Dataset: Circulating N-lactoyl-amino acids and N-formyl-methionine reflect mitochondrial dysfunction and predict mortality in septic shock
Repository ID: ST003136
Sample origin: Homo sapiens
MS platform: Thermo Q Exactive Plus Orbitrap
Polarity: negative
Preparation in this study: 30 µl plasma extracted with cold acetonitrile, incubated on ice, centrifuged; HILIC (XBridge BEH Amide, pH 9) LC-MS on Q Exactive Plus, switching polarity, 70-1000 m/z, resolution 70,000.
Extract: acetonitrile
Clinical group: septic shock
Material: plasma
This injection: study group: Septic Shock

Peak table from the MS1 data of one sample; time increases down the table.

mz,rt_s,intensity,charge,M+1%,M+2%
337.099,218,1.4e5,-,-,-
123.949,218,1.2e5,-,-,-
425.157,218,1.0e5,-,-,-
218.027,218,8.2e4,-,-,-
159.103,219,4.9e5,-,-,-
139.985,219,4.2e5,-,-,-
335.102,219,3.7e5,-,-,-
341.027,219,2.2e5,-,-,-
363.166,219,2.0e5,-,-,-
211.985,219,1.9e5,-,-,-
99.926,219,9.9e4,-,-,-
110.025,219,6.3e4,-,-,-
264.101,220,9.1e5,-,-,-
326.088,220,7.9e5,-,-,-
112.999,220,6.1e5,-,-,-
127.051,220,6.1e5,-,-,-
313.057,220,5.7e5,-,-,-
70.946,220,5.4e5,-,-,-
72.943,220,5.2e5,-,-,-
523.255,220,4.7e5,-,-,-
447.094,220,4.5e5,-,-,-
142.973,220,4.0e5,-,-,-
87.973,220,3.2e5,-,-,-
431.192,220,2.5e5,-,-,-
119.045,220,2.5e5,-,-,-
164.072,220,2.0e5,-,-,-
353.090,220,1.8e5,-,-,-
239.104,220,1.8e5,-,-,-
319.140,220,1.6e5,-,-,-
229.120,220,1.6e5,-,-,-
253.218,220,1.4e5,-,-,-
342.084,220,1.2e5,-,-,-
297.062,220,9.3e4,-,-,-
286.115,221,1.1e6,2,24,-
257.176,221,1.0e6,-,-,-
183.028,221,9.8e5,-,-,-
116.035,221,9.1e5,-,-,-
117.019,221,8.8e5,-,-,-
142.051,221,8.7e5,-,-,-
175.098,221,8.4e5,-,-,-
201.113,221,6.8e5,-,-,-
129.056,221,6.0e5,-,-,-
267.045,221,5.6e5,-,-,-
357.083,221,5.3e5,-,-,-
88.004,221,5.1e5,-,-,-
248.096,221,4.4e5,-,-,-
112.986,221,4.3e5,-,-,-
283.083,221,4.2e5,-,-,-
359.135,221,4.2e5,-,-,-
481.244,221,4.1e5,-,-,-
333.119,221,3.6e5,-,-,-
105.019,221,3.5e5,-,-,-
159.066,221,3.4e5,-,-,-
126.031,221,3.3e5,-,-,-
127.015,221,2.9e5,-,-,-
187.098,221,2.8e5,-,-,-
317.115,221,2.4e5,-,-,-
108.030,221,2.2e5,-,-,-
123.048,221,2.1e5,-,-,-
137.024,221,2.0e5,-,-,-
273.171,221,2.0e5,-,-,-
167.066,221,1.8e5,-,-,-
469.162,221,1.2e5,-,-,-
255.233,223,1.3e6,1,16,-
158.082,223,1.1e6,-,-,-
188.093,223,1.1e6,-,-,-
309.055,223,1.0e6,-,-,-
94.981,223,9.0e5,-,-,-
183.139,223,8.5e5,-,-,-
224.057,223,8.3e5,-,-,-
139.009,223,8.1e5,-,-,-
105.053,223,8.0e5,-,-,-
384.121,223,7.9e5,-,-,-
79.957,223,7.5e5,-,-,-
196.048,223,7.3e5,-,-,-
336.160,223,6.8e5,2,49,-
246.103,223,6.2e5,-,-,-
143.035,223,5.6e5,-,-,-
99.045,223,5.6e5,-,-,-
173.082,223,5.5e5,-,-,-
220.115,223,5.5e5,-,-,-
346.039,223,5.4e5,-,-,-
129.037,223,5.2e5,-,-,-
140.018,223,5.2e5,-,-,-
208.062,223,4.8e5,-,-,-
337.168,223,4.5e5,-,-,-
167.046,223,4.2e5,-,-,-
310.064,223,4.2e5,-,-,-
77.769,223,4.2e5,-,-,-
77.016,223,4.1e5,-,-,-
420.098,223,4.1e5,-,-,-
174.077,223,3.7e5,-,-,-
345.083,223,3.4e5,-,-,-
162.023,223,3.3e5,-,-,-
623.148,223,3.2e5,-,-,-
130.051,223,2.8e5,-,-,-
144.067,223,2.7e5,-,-,-
185.046,223,2.7e5,-,-,-
164.035,223,2.7e5,-,-,-
106.981,223,2.7e5,-,-,-
197.015,223,2.6e5,-,-,-
595.276,223,2.4e5,-,-,-
363.031,223,2.3e5,-,-,-
265.065,223,2.2e5,-,-,-
185.082,223,1.9e5,-,-,-
112.015,223,1.7e5,-,-,-
527.050,223,1.7e5,-,-,-
157.051,223,1.7e5,-,-,-
198.023,223,1.6e5,-,-,-
199.805,223,1.5e5,-,-,-
269.213,223,1.3e5,-,-,-
171.103,223,1.1e5,-,-,-
156.067,223,9.8e4,-,-,-
302.035,223,9.6e4,-,-,-
144.030,224,1.0e6,-,-,-
73.030,224,9.0e5,-,-,-
407.057,224,8.3e5,-,-,-
263.022,224,8.0e5,-,-,-
251.129,224,7.6e5,-,-,-
275.095,224,7.3e5,-,-,-
145.014,224,7.2e5,-,-,-
445.078,224,6.4e5,1,24,-
361.151,224,5.5e5,-,-,-
460.271,224,4.9e5,1,35,-
283.265,224,3.5e5,1,26,-
249.122,224,3.5e5,-,-,-
281.249,224,3.4e5,-,-,-
192.981,224,3.3e5,-,-,-
204.070,224,3.3e5,-,-,-
278.113,224,3.2e5,-,-,-
196.007,224,3.2e5,-,-,-
183.025,224,3.0e5,-,-,-
158.046,224,2.5e5,-,-,-
297.055,224,2.3e5,-,-,-
287.150,224,2.3e5,-,-,-
295.051,224,1.9e5,-,-,-
363.049,224,1.9e5,-,-,-
112.040,224,1.9e5,-,-,-
143.071,224,1.8e5,-,-,-
279.233,224,1.8e5,-,-,-
411.202,224,1.8e5,-,-,-
169.051,224,1.5e5,-,-,-
299.187,224,1.2e5,-,-,-
138.020,224,1.2e5,-,-,-
114.056,224,1.1e5,-,-,-
166.051,224,8.2e4,-,-,-
85.005,225,1.0e6,-,-,-
253.083,225,1.0e6,-,-,-
180.034,225,1.0e6,-,-,-
187.061,225,8.9e5,-,-,-
115.040,225,7.7e5,-,-,-
534.119,225,5.3e5,-,-,-
74.025,225,5.2e5,-,-,-
457.102,225,4.4e5,-,-,-
245.140,225,4.3e5,-,-,-
259.130,225,3.2e5,-,-,-
311.249,225,3.2e5,-,-,-
111.045,225,2.8e5,-,-,-
182.950,225,2.6e5,-,-,-
240.065,225,1.8e5,-,-,-
180.067,225,1.8e5,-,-,-
408.134,225,1.8e5,-,-,-
116.973,225,1.5e5,-,-,-
357.119,225,1.5e5,-,-,-
331.104,225,1.4e5,-,-,-
347.171,225,1.4e5,-,-,-
524.258,225,1.3e5,-,-,-
199.098,225,1.2e5,-,-,-
88.041,225,1.1e5,-,-,-
199.170,225,9.5e4,-,-,-
266.061,226,1.1e6,1,14,-
230.997,226,9.3e5,-,-,-
266.104,226,8.9e5,-,-,-
257.044,226,6.8e5,-,-,-
131.035,226,6.8e5,-,-,-
305.055,226,6.1e5,-,-,-
479.229,226,5.9e5,1,25,-
475.292,226,5.8e5,-,-,-
238.044,226,4.8e5,-,-,-
179.028,226,4.3e5,-,-,-
236.103,226,4.1e5,-,-,-
290.644,226,4.0e5,-,-,-
278.027,226,3.5e5,-,-,-
401.212,226,3.3e5,-,-,-
582.296,226,3.1e5,-,-,-
505.245,226,2.3e5,-,-,-
161.063,226,2.3e5,-,-,-
284.024,226,2.2e5,-,-,-
495.260,226,2.1e5,-,-,-
281.139,226,1.9e5,-,-,-
307.052,226,1.8e5,-,-,-
303.073,226,1.7e5,-,-,-
255.114,226,1.6e5,-,-,-
190.018,226,1.5e5,-,-,-
424.108,226,1.3e5,-,-,-
391.209,226,1.2e5,-,-,-
93.035,227,1.2e6,-,-,-
262.014,227,1.2e6,2,21,-
536.135,227,1.2e6,1,27,-
464.302,227,1.1e6,1,32,-
